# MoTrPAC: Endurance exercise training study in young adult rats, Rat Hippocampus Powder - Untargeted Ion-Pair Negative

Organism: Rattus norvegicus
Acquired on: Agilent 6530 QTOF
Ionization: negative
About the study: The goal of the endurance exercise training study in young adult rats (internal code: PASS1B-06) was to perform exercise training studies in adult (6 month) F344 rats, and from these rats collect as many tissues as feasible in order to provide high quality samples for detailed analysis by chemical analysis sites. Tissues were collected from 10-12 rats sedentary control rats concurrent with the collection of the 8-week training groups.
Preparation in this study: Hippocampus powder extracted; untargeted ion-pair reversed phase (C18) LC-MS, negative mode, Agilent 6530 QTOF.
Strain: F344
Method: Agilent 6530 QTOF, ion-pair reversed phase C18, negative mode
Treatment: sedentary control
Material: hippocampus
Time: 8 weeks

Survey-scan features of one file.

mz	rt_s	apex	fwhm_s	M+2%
802.036	434	1.3e3	9	-
952.140	435	4.9e3	7	14
763.030	435	3.2e3	10	-
726.041	435	2.2e3	12	-
674.336	435	2.0e3	6	-
289.032	435	1.7e3	6	-
902.091	435	1.5e3	11	-
974.121	435	1.4e3	8	-
766.086	435	1.3e3	9	-
508.109	436	1.4e3	8	-
603.049	437	2.8e3	7	-
692.114	437	2.1e3	9	-
358.946	437	1.8e3	14	-
1029.102	438	1.8e3	7	-
1064.070	438	1.7e3	9	-
1042.086	438	1.3e3	7	-
960.078	439	1.4e3	7	-
549.062	439	1.4e3	8	-
582.074	440	4.6e3	8	-
604.056	440	2.0e3	9	-
645.097	440	1.8e3	8	-
966.094	440	1.5e3	11	-
566.106	441	2.0e3	11	-
322.045	442	2.7e3	11	-
629.130	442	1.1e3	9	-
61.989	444	4.6e3	16	-
505.002	445	1.8e3	7	-
423.001	446	1.9e3	7	-
173.010	446	1.3e3	17	-
187.982	448	1.4e3	11	-
741.040	449	1.8e3	11	-
552.063	449	1.8e3	7	-
536.096	449	1.7e3	12	-
733.013	450	2.9e3	6	-
711.031	450	2.6e3	7	-
607.002	450	2.1e3	13	-
985.011	450	2.1e3	6	-
103.004	450	1.8e3	6	-
600.979	450	1.8e3	10	-
1008.009	450	1.7e3	9	-
